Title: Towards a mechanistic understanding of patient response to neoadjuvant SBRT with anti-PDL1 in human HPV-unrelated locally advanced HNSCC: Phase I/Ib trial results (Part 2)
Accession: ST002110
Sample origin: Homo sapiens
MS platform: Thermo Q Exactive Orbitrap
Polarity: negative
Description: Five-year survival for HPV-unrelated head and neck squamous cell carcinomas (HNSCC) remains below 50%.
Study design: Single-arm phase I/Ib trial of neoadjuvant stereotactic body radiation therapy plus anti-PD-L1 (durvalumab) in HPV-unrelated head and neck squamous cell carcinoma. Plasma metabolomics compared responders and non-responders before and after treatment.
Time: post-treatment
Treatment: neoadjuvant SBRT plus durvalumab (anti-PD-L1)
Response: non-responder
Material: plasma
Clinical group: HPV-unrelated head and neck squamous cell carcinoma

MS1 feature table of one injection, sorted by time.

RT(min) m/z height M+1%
0.71 882.960 2.6e4 -
0.71 576.973 1.2e5 -
0.71 690.924 6.7e4 -
0.71 644.961 5.1e4 -
0.71 786.942 5.1e4 -
0.71 582.918 3.9e4 -
0.71 740.979 3.7e4 -
0.71 406.956 3.2e4 -
0.71 166.007 3.2e4 -
0.71 502.935 3.1e4 -
0.71 294.964 2.9e4 -
0.71 344.998 2.8e4 -
0.71 366.919 2.8e4 -
0.71 648.946 2.6e4 -
0.73 91.029 1.7e5 -
0.73 144.972 5.2e4 -
0.73 123.042 3.5e4 -
0.73 211.008 2.5e4 -
0.73 854.929 2.2e4 -
0.73 124.039 2.1e4 -
0.73 660.935 6.4e4 -
0.73 308.979 4.7e4 -
0.73 150.066 3.9e4 -
0.73 182.031 3.6e4 -
0.73 646.920 3.0e4 -
0.73 706.898 2.6e4 -
0.73 556.907 2.6e4 -
0.73 488.919 2.1e4 -
0.74 427.986 3.9e4 -
0.74 526.957 2.7e4 -
0.74 494.969 1.8e5 -
0.74 510.943 1.7e5 -
0.74 277.995 1.2e5 -
0.74 390.943 1.1e5 -
0.74 578.931 8.0e4 -
0.74 658.976 8.0e4 -
0.74 526.917 6.9e4 -
0.74 608.921 6.5e4 -
0.74 756.954 6.0e4 -
0.74 562.957 5.4e4 -
0.74 742.938 4.3e4 -
0.74 594.904 3.3e4 -
0.74 362.911 3.1e4 -
0.75 278.950 1.7e5 -
0.75 428.940 1.5e5 -
0.75 346.937 1.3e5 -
0.75 199.069 1.1e5 -
0.75 316.948 1.0e5 -
0.75 458.930 8.6e4 -
0.75 398.951 8.5e4 -
0.75 210.962 8.1e4 -
0.75 264.934 7.7e4 -
0.75 496.928 7.6e4 -
0.75 480.954 7.5e4 -
0.75 376.927 6.1e4 -
0.75 238.931 5.4e4 -
0.75 170.943 4.9e4 -
0.75 414.925 4.8e4 -
0.75 332.922 4.2e4 -
0.75 308.940 4.2e4 -
0.75 482.912 3.7e4 -
0.75 427.018 3.7e4 -
0.75 444.914 3.5e4 -
0.75 676.908 3.5e4 -
0.75 466.938 3.2e4 -
0.75 336.909 3.1e4 -
0.75 512.901 3.0e4 -
0.75 444.952 2.8e4 -
0.75 564.915 2.6e4 -
0.75 546.962 2.5e4 -
0.75 548.941 2.5e4 -
0.75 322.931 2.4e4 -
0.75 306.919 2.2e4 -
0.75 614.949 1.9e4 -
0.76 196.946 3.7e4 -
0.76 482.948 2.5e4 -
0.77 331.000 1.8e5 -
0.77 263.012 1.3e5 -
0.77 346.974 1.1e5 -
0.77 345.015 9.6e4 -
0.77 398.987 7.7e4 -
0.77 396.972 6.7e4 -
0.77 384.972 6.2e4 -
0.77 360.989 6.1e4 -
0.77 413.003 5.9e4 -
0.77 428.976 5.7e4 -
0.77 400.946 5.7e4 -
0.77 480.933 4.9e4 -
0.77 450.943 4.8e4 -
0.77 412.946 4.7e4 -
0.77 464.959 4.4e4 -
0.77 278.986 4.1e4 -
0.77 494.948 3.8e4 -
0.77 548.920 3.5e4 -
0.77 532.946 3.4e4 -
0.77 496.964 3.4e4 -
0.77 480.990 3.3e4 -
0.77 562.935 3.2e4 -
0.77 482.891 3.2e4 -
0.77 564.893 3.2e4 -
0.77 410.987 3.1e4 -
0.77 362.949 2.8e4 -
0.77 430.935 2.6e4 -
0.77 442.991 2.5e4 -
0.77 496.907 2.1e4 -
0.77 189.016 1.3e4 -
0.78 316.984 1.8e5 -
0.78 248.997 1.7e5 -
0.78 234.981 1.7e5 -
0.78 302.969 1.5e5 -
0.78 332.958 9.1e4 -
0.78 187.097 9.1e4 -
0.78 368.940 8.6e4 -
0.78 288.953 8.3e4 -
0.78 314.969 7.8e4 -
0.78 382.956 7.3e4 -
0.78 414.961 6.8e4 -
0.78 318.942 6.8e4 -
0.78 330.943 6.3e4 -
0.78 398.930 5.8e4 -
0.78 254.926 5.2e4 -
0.78 264.971 5.1e4 -
0.78 250.955 4.8e4 -
0.78 466.917 4.7e4 -
0.78 328.984 4.4e4 -
0.78 370.956 4.3e4 -
0.78 452.902 4.3e4 -
0.78 304.927 4.2e4 -
0.78 436.927 4.1e4 -
0.78 534.905 4.0e4 -
0.78 386.930 3.6e4 -
0.78 171.001 3.6e4 -
0.78 520.889 3.2e4 -
0.78 518.931 3.2e4 -
0.78 196.983 3.1e4 -
0.78 292.940 3.1e4 -
0.78 334.917 3.0e4 -
0.78 348.932 3.0e4 -
0.78 438.886 2.9e4 -
0.78 344.958 2.8e4 -
0.78 452.959 2.6e4 -
0.78 416.920 2.4e4 -
0.78 468.932 2.2e4 -
0.78 284.916 2.1e4 -
0.78 306.955 2.0e4 -
0.78 358.911 2.0e4 -
0.78 414.905 1.9e4 -
0.78 370.935 1.9e4 -
0.78 308.914 1.7e4 -
0.78 322.914 1.1e4 -
0.79 286.937 1.5e5 -
0.79 300.953 1.3e5 -
0.79 220.965 1.2e5 -
0.79 246.981 1.0e5 -
0.79 316.927 9.0e4 -
0.79 354.925 6.9e4 -
0.79 384.914 5.8e4 -
0.79 262.955 4.9e4 -
0.79 370.899 4.3e4 -
0.79 236.939 3.9e4 -
0.79 424.907 3.2e4 -
0.79 408.933 3.0e4 -
0.79 332.901 2.9e4 -
0.79 410.891 2.9e4 -
0.79 318.885 2.8e4 -
0.79 278.924 2.7e4 -
0.79 394.917 2.6e4 -
0.79 270.900 2.5e4 -
0.79 130.956 2.5e4 -
0.79 290.924 2.5e4 -
0.79 354.961 2.3e4 -
0.79 210.936 2.2e4 -
0.79 344.895 2.0e4 -
0.79 264.914 2.0e4 -
0.79 165.055 1.9e4 -
0.79 374.885 1.7e4 -
0.79 224.952 1.3e4 -
0.79 248.939 1.2e5 -
0.79 128.979 1.1e5 -
0.79 302.911 8.9e4 -
0.79 326.930 6.8e4 -
0.79 182.967 5.4e4 -
0.79 342.904 4.9e4 -
0.79 288.932 4.8e4 -
0.79 340.945 4.7e4 -
0.79 276.908 4.0e4 -
0.79 356.919 3.7e4 -
0.79 292.882 3.1e4 -
0.79 408.875 3.0e4 -
0.79 210.918 2.7e4 -
0.79 392.902 2.7e4 -
0.79 364.906 2.3e4 -
0.79 358.878 2.1e4 -
0.79 332.875 2.0e4 -
0.79 306.898 1.9e4 -
0.79 422.892 1.6e4 -
0.79 217.029 1.2e4 -
0.80 258.942 1.7e5 -
0.80 91.029 1.3e5 -
0.80 274.916 1.0e5 -
